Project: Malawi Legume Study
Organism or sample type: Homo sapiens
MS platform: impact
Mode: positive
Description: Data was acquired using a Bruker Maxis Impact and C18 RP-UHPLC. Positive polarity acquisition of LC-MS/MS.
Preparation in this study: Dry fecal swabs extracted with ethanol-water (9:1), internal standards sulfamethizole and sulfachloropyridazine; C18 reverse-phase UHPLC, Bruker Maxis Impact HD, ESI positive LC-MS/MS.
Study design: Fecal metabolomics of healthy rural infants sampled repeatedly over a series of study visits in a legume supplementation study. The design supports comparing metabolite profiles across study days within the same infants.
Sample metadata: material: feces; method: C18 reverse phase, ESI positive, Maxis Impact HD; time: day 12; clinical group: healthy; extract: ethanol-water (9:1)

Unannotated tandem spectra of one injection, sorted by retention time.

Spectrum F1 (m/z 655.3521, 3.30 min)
89.061:4 133.084:10 173.080:3 177.111:4 179.145:2 195.134:2 207.055:3 227.102:4 254.066:3 327.669:2 349.176:2 358.234:2 411.111:3 419.235:3 423.097:3 443.235:2 467.653:3 560.621:2 579.163:3 644.175:2 644.360:18 644.863:8 652.344:18 652.851:23 653.347:8 653.401:4 653.841:5 655.351:100

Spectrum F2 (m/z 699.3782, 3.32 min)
89.057:11 133.082:15 161.056:6 238.944:6 239.134:6 307.096:6 389.097:6 410.111:7 444.058:6 492.250:6 500.758:7 520.769:6 525.282:6 567.190:6 574.449:8 606.221:6 612.718:6 646.268:6 647.412:9 647.939:7 676.031:6 677.226:6 696.364:24 696.678:7 696.817:6 696.866:12 697.388:12 699.381:100

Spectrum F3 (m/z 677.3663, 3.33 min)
89.059:5 107.067:3 120.083:3 133.085:8 136.074:4 233.068:2 239.144:3 327.200:3 375.205:3 393.215:3 481.261:3 488.391:2 532.724:3 637.065:2 666.376:6 666.879:8 667.386:4 674.281:3 674.357:24 674.710:5 674.861:22 674.893:24 675.109:13 675.305:12 675.357:11 675.506:5 675.698:5 677.367:100

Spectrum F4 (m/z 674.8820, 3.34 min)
89.059:83 102.054:30 118.067:36 120.081:94 130.065:38 131.069:39 133.081:43 136.075:62 159.077:31 175.098:37 181.115:35 218.092:37 233.070:38 239.158:52 254.994:30 269.128:36 321.122:30 334.142:30 337.089:30 349.190:60 371.174:30 400.993:39 526.304:35 618.000:36 655.883:34 663.901:30 666.369:100 666.877:49

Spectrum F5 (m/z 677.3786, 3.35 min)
87.044:35 89.061:99 130.064:21 133.087:49 177.109:44 195.064:25 195.124:25 200.104:21 239.144:20 264.060:19 309.176:19 371.226:20 489.102:29 554.755:21 588.726:19 613.344:20 660.441:21 666.374:33 667.379:28 674.359:100 674.853:34 674.895:35 675.095:48 675.201:19 675.294:67 675.350:36 675.415:21 675.853:37

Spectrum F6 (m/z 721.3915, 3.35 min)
87.044:7 117.091:7 138.089:6 164.052:5 177.113:7 188.112:7 233.067:6 261.128:7 451.083:6 520.193:7 547.517:8 608.323:7 635.591:6 651.630:7 658.084:5 664.506:6 669.633:8 678.333:6 686.092:6 688.392:6 688.886:7 699.903:7 710.392:7 710.906:10 718.374:16 718.890:34 719.394:8 721.396:100

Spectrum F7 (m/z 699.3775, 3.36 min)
89.060:5 133.086:3 155.071:2 177.087:2 177.109:2 204.085:4 277.096:3 283.179:2 319.058:2 351.202:2 421.156:2 472.919:2 481.257:2 503.134:2 596.466:2 642.713:2 644.008:2 654.291:2 688.385:7 688.900:7 689.404:3 689.820:2 689.894:3 696.370:15 696.884:16 697.395:7 697.853:3 699.379:100

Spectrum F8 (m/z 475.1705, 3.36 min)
87.045:4 163.024:2 194.076:2 205.091:2 211.122:5 212.134:7 221.108:2 223.031:3 224.093:4 225.103:7 226.115:2 239.121:3 240.126:3 241.131:4 245.958:2 254.114:4 257.131:4 271.145:18 272.145:4 282.130:3 284.122:5 299.089:4 299.141:100 300.145:26 301.146:3 378.078:2 472.242:7 475.172:32

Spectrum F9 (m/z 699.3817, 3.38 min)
89.059:18 133.089:5 134.087:4 177.115:5 195.121:3 204.097:4 215.084:4 283.183:5 287.148:4 294.163:3 336.204:3 339.107:3 383.714:3 463.267:3 505.268:3 510.986:3 525.270:4 558.321:3 569.086:3 621.681:3 655.897:5 674.346:3 688.878:5 696.315:4 696.370:17 696.873:15 697.384:10 699.380:100

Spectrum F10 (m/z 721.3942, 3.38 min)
89.061:6 113.059:6 133.063:4 133.088:19 137.061:4 177.114:7 195.122:5 199.094:4 233.068:7 337.087:4 419.213:3 446.048:5 461.254:3 475.205:6 479.936:4 481.270:5 495.012:3 519.670:3 590.547:4 599.264:3 675.127:4 710.407:7 710.908:6 718.383:47 718.882:23 719.388:12 719.885:10 721.391:100

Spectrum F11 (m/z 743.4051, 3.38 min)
177.110:7 207.057:6 225.037:5 266.034:6 384.665:5 437.205:5 458.275:5 496.966:5 500.558:5 509.456:5 535.935:5 536.276:5 580.268:5 588.854:6 595.272:6 596.197:5 642.418:6 660.568:5 732.420:10 732.913:5 734.878:6 740.388:30 740.437:6 740.906:21 741.389:11 741.426:13 741.905:8 743.407:100

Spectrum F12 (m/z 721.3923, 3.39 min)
89.058:3 133.088:9 151.095:2 177.111:5 189.041:3 207.053:2 233.069:2 251.083:2 269.013:2 322.128:2 327.203:2 343.166:2 435.222:2 437.237:2 475.206:2 516.334:1 600.626:1 669.997:1 687.368:2 689.326:1 709.203:1 710.404:9 710.898:8 711.366:3 718.379:20 718.895:15 719.411:12 721.395:100

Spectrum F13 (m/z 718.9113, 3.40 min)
89.060:28 133.088:60 177.114:57 178.120:20 231.110:20 277.099:33 305.149:18 327.196:20 347.138:20 365.146:26 393.212:22 417.393:18 423.841:19 437.238:18 481.270:27 506.562:18 523.227:18 525.295:23 543.877:21 589.413:19 599.752:17 674.598:18 703.898:18 704.120:21 708.427:21 710.400:100 710.909:53 711.892:34

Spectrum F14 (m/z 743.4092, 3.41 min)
89.058:8 107.072:3 111.042:4 133.088:6 155.068:5 177.114:16 196.081:4 277.096:4 321.116:4 357.205:4 360.203:4 371.209:4 373.235:4 376.203:5 396.992:3 409.827:4 415.245:4 503.184:4 529.543:3 610.639:4 706.675:5 710.354:5 732.422:5 732.915:8 740.401:28 740.905:23 741.410:14 743.411:100

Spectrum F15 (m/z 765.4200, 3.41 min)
89.059:25 225.146:6 283.145:10 293.118:7 331.356:7 343.166:23 344.176:8 385.175:12 386.185:8 459.179:7 472.061:6 489.069:6 519.197:96 520.202:34 531.518:8 640.254:8 643.288:9 675.306:6 697.313:7 728.770:6 743.431:6 754.427:7 762.407:22 762.923:22 763.331:8 763.445:9 763.888:6 765.422:100

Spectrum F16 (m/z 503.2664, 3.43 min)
89.060:11 90.063:5 117.037:4 133.088:9 136.075:6 140.011:4 142.126:4 148.007:4 149.064:4 174.078:4 207.055:9 219.127:4 251.079:8 293.156:5 317.158:4 327.021:4 329.902:4 356.032:4 420.170:5 437.248:9 437.907:4 448.248:4 458.737:5 459.999:4 492.256:5 501.261:51 501.596:38 503.268:100

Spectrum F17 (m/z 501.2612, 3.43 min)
166.094:15 178.116:16 201.128:10 207.053:19 208.055:11 233.075:11 251.075:10 265.137:10 299.145:11 305.155:18 321.115:12 331.165:10 349.206:10 364.072:10 365.134:10 369.083:9 393.216:16 399.080:11 409.188:10 422.956:12 437.247:9 447.287:9 450.069:10 465.294:9 487.290:12 492.756:10 498.278:12 501.261:100

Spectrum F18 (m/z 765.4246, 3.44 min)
89.058:4 133.085:7 154.184:3 177.115:3 188.073:3 206.118:3 243.123:3 309.188:4 343.165:20 344.171:7 353.214:3 385.174:3 415.253:4 464.212:3 501.170:3 519.197:31 520.204:9 551.335:3 640.247:4 754.431:3 754.928:6 755.947:3 762.405:26 762.924:22 763.311:6 763.427:10 763.911:8 765.425:100

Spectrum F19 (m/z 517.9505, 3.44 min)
89.059:30 133.085:12 143.123:7 145.018:7 153.055:7 207.054:12 215.029:6 231.952:6 233.129:8 248.114:7 277.101:8 279.994:8 287.147:8 321.121:19 322.116:6 330.744:8 339.031:8 393.217:10 394.204:7 417.910:8 420.721:7 437.236:13 440.741:7 497.154:8 503.289:9 515.936:86 516.275:39 517.943:100

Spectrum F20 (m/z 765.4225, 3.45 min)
89.059:4 133.088:9 164.070:2 177.110:5 243.108:3 343.166:28 344.169:9 349.187:2 504.792:3 519.194:29 520.205:9 569.336:2 589.304:7 590.338:2 591.323:3 636.215:2 642.272:4 643.282:3 711.144:2 750.960:2 754.429:11 754.938:6 762.404:14 762.924:28 763.322:7 763.427:12 763.889:3 765.419:100

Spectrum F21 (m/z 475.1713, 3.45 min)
85.063:2 181.080:3 195.103:2 197.109:3 211.085:5 211.119:5 212.128:3 224.092:5 225.101:9 231.043:2 237.019:2 240.126:3 241.132:2 249.064:2 253.133:3 255.121:2 257.134:2 271.137:2 276.012:2 285.068:2 299.139:100 300.138:18 300.186:2 332.119:2 335.129:2 369.148:2 429.954:2 475.174:26

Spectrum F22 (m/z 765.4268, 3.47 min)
89.060:25 95.049:5 133.086:35 177.111:7 221.138:6 265.096:5 283.178:6 343.167:83 344.169:20 349.190:7 414.056:6 463.187:8 464.209:15 465.216:5 468.247:5 501.130:5 501.185:6 519.198:55 520.197:18 521.194:5 591.316:5 632.450:5 754.425:9 762.407:28 762.913:25 763.333:7 763.432:27 765.417:100

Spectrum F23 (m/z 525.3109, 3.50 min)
87.044:22 89.041:13 89.058:78 102.068:20 107.068:19 113.058:15 124.079:8 133.086:100 140.075:9 175.051:9 177.113:64 195.122:13 199.104:9 223.167:9 239.153:11 245.081:9 261.134:13 317.103:12 329.006:9 345.149:8 387.145:9 412.797:11 429.239:8 450.214:9 459.288:11 461.291:9 481.265:29 523.315:11

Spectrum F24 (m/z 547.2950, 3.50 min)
89.061:18 110.071:5 133.087:20 144.072:5 216.110:5 231.053:5 235.076:4 243.111:4 251.080:12 261.129:5 277.099:8 305.153:6 309.663:5 345.022:5 352.063:4 393.199:5 415.260:4 437.228:4 481.266:7 512.327:5 525.048:6 525.284:10 530.954:7 532.842:6 545.128:5 545.288:79 545.619:49 547.295:100

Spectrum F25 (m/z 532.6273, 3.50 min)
89.059:65 99.122:12 133.086:100 163.029:18 180.102:16 199.096:21 219.138:12 265.138:12 283.168:16 287.154:15 292.089:13 327.201:20 351.157:12 355.089:19 362.954:12 371.159:12 393.213:13 428.169:16 437.245:21 480.760:13 481.248:18 482.280:14 525.287:29 525.636:12 530.289:18 530.603:25 530.946:18 531.021:18

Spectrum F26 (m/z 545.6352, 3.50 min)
89.060:77 133.086:100 134.091:57 177.111:98 189.039:87 204.086:43 221.016:44 233.074:47 286.826:41 295.099:43 335.165:44 387.876:43 393.209:53 401.183:41 429.206:54 437.237:63 481.270:60 492.755:62 504.518:40 513.309:43 514.761:41 524.292:52 543.275:56 543.938:44

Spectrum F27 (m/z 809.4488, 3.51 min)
87.046:3 133.085:8 135.088:3 177.116:4 207.071:3 233.069:3 262.996:3 266.195:3 331.173:3 333.263:3 437.239:5 453.196:3 525.285:3 529.115:3 615.247:3 653.895:3 660.745:3 739.677:3 784.426:4 798.470:3 798.956:7 799.483:3 803.066:3 806.432:21 806.954:27 807.473:17 807.909:4 809.449:100

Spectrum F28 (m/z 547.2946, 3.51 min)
87.045:11 89.059:19 95.048:13 131.070:11 133.006:7 133.086:24 166.092:8 177.109:20 193.066:9 210.125:10 220.030:11 251.081:10 283.175:8 289.204:11 305.158:7 343.226:7 352.677:7 393.210:19 437.228:11 440.945:7 459.282:9 463.273:8 481.259:25 525.290:13 526.288:9 545.291:70 545.625:52 547.295:100

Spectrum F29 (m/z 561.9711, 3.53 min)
89.059:21 133.085:17 137.060:5 144.077:9 205.097:6 207.056:7 234.917:5 251.078:8 287.136:7 305.148:6 335.174:8 341.175:6 393.217:8 395.223:5 425.036:6 431.869:5 437.233:6 439.241:5 450.169:5 481.256:8 512.311:5 554.973:9 555.641:6 559.313:8 559.909:5 559.964:100 560.300:36 561.968:93

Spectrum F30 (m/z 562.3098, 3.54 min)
87.045:20 89.060:50 111.043:12 133.086:53 177.117:20 195.098:9 226.090:9 233.072:9 268.024:9 292.943:8 391.013:9 438.256:16 445.901:12 448.469:10 470.050:12 475.264:10 481.268:19 485.312:9 491.062:10 507.294:12 525.287:13 526.594:9 528.295:9 545.801:12 559.966:85 560.297:91 560.634:45 562.305:100

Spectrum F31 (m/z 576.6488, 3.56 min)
89.057:21 133.086:28 177.112:4 188.106:6 199.096:6 221.132:5 233.070:7 251.082:8 263.104:5 277.096:6 305.155:5 341.078:4 384.004:4 393.208:8 394.234:6 402.148:4 438.257:4 478.270:5 481.265:11 525.284:11 526.287:5 555.784:6 569.301:5 569.659:8 569.984:5 574.638:51 574.976:30 576.648:100

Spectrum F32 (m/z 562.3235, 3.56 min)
89.060:54 106.051:11 117.092:10 133.084:100 177.110:40 199.098:18 225.030:12 228.066:10 250.104:10 250.158:11 251.083:11 277.080:16 305.162:18 339.364:10 352.288:10 371.087:11 393.209:15 429.174:10 437.237:11 463.253:10 477.291:11 481.263:19 517.013:13 520.269:12 524.332:10 525.276:22 559.959:41 560.300:34

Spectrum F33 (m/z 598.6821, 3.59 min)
87.046:26 89.060:100 107.072:14 133.086:64 134.088:16 144.072:13 177.112:37 189.045:12 233.071:20 251.081:13 275.232:13 283.179:21 303.171:14 348.157:12 365.159:16 399.101:12 409.173:12 419.744:14 475.169:16 481.258:15 503.705:12 515.239:12 523.263:16 535.266:15 569.307:20 578.938:12 584.006:19 596.972:13

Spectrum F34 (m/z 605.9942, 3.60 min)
86.039:6 89.060:45 109.066:7 133.085:23 134.098:9 177.110:11 195.119:9 207.055:9 212.030:7 221.141:7 240.115:7 251.081:8 305.149:8 341.070:6 349.182:11 383.387:7 390.383:6 423.149:8 437.237:13 485.121:7 499.977:6 526.288:8 569.324:7 597.311:7 604.004:28 604.254:9 604.323:35 605.996:100

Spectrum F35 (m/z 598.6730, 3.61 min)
87.044:15 89.058:79 113.060:15 133.087:100 137.058:14 154.164:11 177.110:33 221.145:14 239.145:14 247.125:13 266.069:10 267.152:10 298.675:13 303.164:11 305.159:23 349.178:13 357.182:11 365.136:13 419.227:14 436.742:10 447.158:10 481.266:13 489.247:13 503.323:19 525.299:17 569.309:20 570.321:10 595.050:10

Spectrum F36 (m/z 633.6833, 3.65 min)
133.088:100 134.084:21 164.981:23 199.129:24 203.101:26 207.052:26 212.099:23 248.116:28 251.051:20 274.057:26 287.146:23 291.127:23 343.158:29 356.397:21 416.181:21 453.034:21 490.671:21 525.283:30 533.219:29 546.126:23 569.323:36 618.644:21 618.993:24 625.861:21 625.953:27 628.006:36 628.039:25 633.685:85

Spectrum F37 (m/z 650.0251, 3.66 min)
92.082:7 133.085:23 177.110:16 207.051:7 222.084:6 278.126:6 295.118:7 299.144:8 300.089:9 321.134:7 339.097:6 361.684:6 371.249:8 418.870:9 459.284:9 475.006:6 497.094:6 497.228:6 537.661:7 569.315:13 595.028:8 634.327:6 643.359:12 646.013:6 646.877:6 648.010:37 648.349:16 650.023:100

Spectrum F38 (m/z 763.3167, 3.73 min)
299.137:11 331.173:19 343.165:13 344.170:28 345.187:9 346.196:14 390.179:11 403.186:10 404.196:9 419.187:10 430.071:9 449.192:11 462.200:21 463.203:21 464.222:10 502.333:9 587.293:15 638.188:9 638.229:16 638.268:13 639.244:10 689.368:12 704.503:9 720.790:10 735.147:10 760.330:14 761.305:48 763.320:100

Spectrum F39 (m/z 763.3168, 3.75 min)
299.139:7 329.147:9 331.167:10 343.165:14 344.145:7 344.175:15 346.191:21 347.189:11 391.190:7 404.193:9 404.271:8 461.194:8 462.207:16 463.207:17 464.219:9 519.205:15 587.277:18 588.288:12 638.232:13 639.241:27 640.253:11 671.223:8 710.387:9 760.313:8 761.187:9 761.296:16 761.357:8 763.318:100

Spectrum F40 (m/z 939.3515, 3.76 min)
224.138:5 238.109:7 239.118:5 240.127:6 241.133:8 258.134:5 299.140:100 300.143:26 301.153:5 303.126:13 359.148:6 461.192:32 462.201:5 475.172:24 476.171:8 479.170:10 488.065:5 502.432:6 525.745:5 537.210:5 546.574:5 601.263:13 718.446:5 763.316:8 777.306:9 778.301:13 826.153:6 827.715:5

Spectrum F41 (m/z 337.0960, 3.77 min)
85.031:41 136.928:29 163.037:39 185.017:36 187.077:29 202.860:45 205.894:25 207.079:24 223.104:39 247.115:43 260.153:33 264.954:32 273.102:61 275.126:32 300.892:34 303.002:24 311.717:39 312.929:51 313.212:28 314.125:28 317.026:26 321.197:32 324.139:100 325.150:28 330.914:24 331.217:76 334.007:34 335.181:39

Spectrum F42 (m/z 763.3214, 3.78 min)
129.098:11 230.232:13 251.121:16 303.177:16 331.170:25 343.164:28 344.176:38 345.197:14 346.202:27 390.183:26 391.175:11 404.188:27 445.205:11 462.202:82 462.520:13 463.152:12 463.208:72 519.202:17 580.232:15 585.274:20 587.291:47 589.290:12 638.236:34 639.247:29 640.260:20 641.262:16 761.308:48 763.318:100

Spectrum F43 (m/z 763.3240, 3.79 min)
330.160:6 331.166:18 343.170:15 344.186:8 346.193:13 391.185:7 403.191:8 405.175:7 426.897:6 445.205:7 461.196:7 462.199:30 463.211:43 464.216:12 526.254:6 585.271:16 587.280:12 588.289:12 603.281:6 638.238:15 639.247:24 640.231:10 641.252:6 748.973:6 750.764:7 760.400:6 761.311:48 763.317:100

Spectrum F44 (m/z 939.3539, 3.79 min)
87.043:11 162.055:12 243.050:8 270.136:7 271.149:14 290.328:8 298.912:8 299.137:100 300.143:18 301.158:12 303.135:30 448.176:10 458.012:7 461.186:10 475.169:62 476.174:13 477.170:9 482.138:8 530.399:7 564.139:7 601.268:15 602.290:8 668.892:7 718.382:10 763.320:9 777.295:30 778.301:17 832.355:8

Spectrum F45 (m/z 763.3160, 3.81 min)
228.160:11 248.899:9 250.091:12 297.125:11 330.162:14 331.170:17 332.170:10 344.175:27 345.179:17 346.185:22 390.180:19 404.200:31 419.220:21 462.201:61 463.207:80 464.213:19 585.277:22 586.281:16 587.295:37 588.289:19 635.151:13 638.221:24 639.247:26 640.239:18 640.293:12 761.239:10 761.302:64 763.322:100

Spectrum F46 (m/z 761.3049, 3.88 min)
269.127:16 291.005:16 297.127:16 299.138:32 301.156:20 317.145:19 344.176:27 345.175:22 346.185:24 347.071:16 358.201:19 360.205:41 372.175:24 390.183:23 404.198:57 419.207:17 445.205:19 462.203:100 463.209:91 464.224:27 585.274:43 587.278:29 588.288:17 638.232:24 639.238:76 640.237:31 641.278:19 761.304:64

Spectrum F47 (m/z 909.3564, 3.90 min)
162.062:8 256.106:8 256.213:8 271.147:12 285.125:13 299.045:8 299.140:100 300.146:13 301.145:11 303.135:13 431.182:7 456.490:9 475.173:10 503.065:8 522.871:9 529.485:8 566.207:10 601.263:47 603.273:11 689.340:8 733.296:9 775.456:12 824.821:8 827.073:10 836.455:9 839.712:9 904.123:8 907.389:8

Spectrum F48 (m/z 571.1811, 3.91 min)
180.102:100 181.106:22 219.143:7 251.045:8 280.117:7 282.019:7 300.092:7 301.156:74 302.161:17 336.062:8 345.973:7 359.150:7 373.273:7 382.069:7 387.155:7 419.077:10 442.484:6 453.517:7 454.999:6 457.480:6 484.058:7 523.143:6 527.653:7 541.053:6 545.220:16 555.836:7 569.146:7 569.210:7

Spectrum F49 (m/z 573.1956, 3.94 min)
124.076:13 142.927:4 177.058:5 180.102:92 180.932:4 181.111:22 182.109:9 232.107:6 232.981:4 255.112:4 276.122:5 301.165:11 302.161:8 303.120:5 303.171:100 304.173:14 305.182:5 320.086:6 355.257:4 406.133:4 453.995:5 491.127:5 509.576:5 526.000:4 541.282:4 543.602:4 570.277:5 571.339:5

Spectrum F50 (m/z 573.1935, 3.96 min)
109.087:9 134.009:9 164.046:8 179.017:13 180.101:100 181.106:13 221.017:13 297.131:9 303.162:36 304.172:23 312.078:9 312.118:9 322.831:8 330.988:10 337.261:8 349.108:9 351.113:11 385.452:13 393.025:10 397.278:9 408.159:16 415.122:8 484.807:9 490.113:10 499.297:9 546.228:10 552.624:9 570.725:11

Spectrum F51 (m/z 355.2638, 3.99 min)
91.055:8 95.087:16 131.087:25 144.100:13 145.103:15 155.140:12 163.033:9 171.116:10 177.052:8 186.141:11 187.148:18 199.146:8 205.966:11 212.162:12 239.180:19 253.145:9 257.993:9 287.213:11 296.066:10 310.084:10 310.992:8 316.988:13 318.174:8 320.256:8 325.208:8 330.932:9 332.662:9 355.268:100
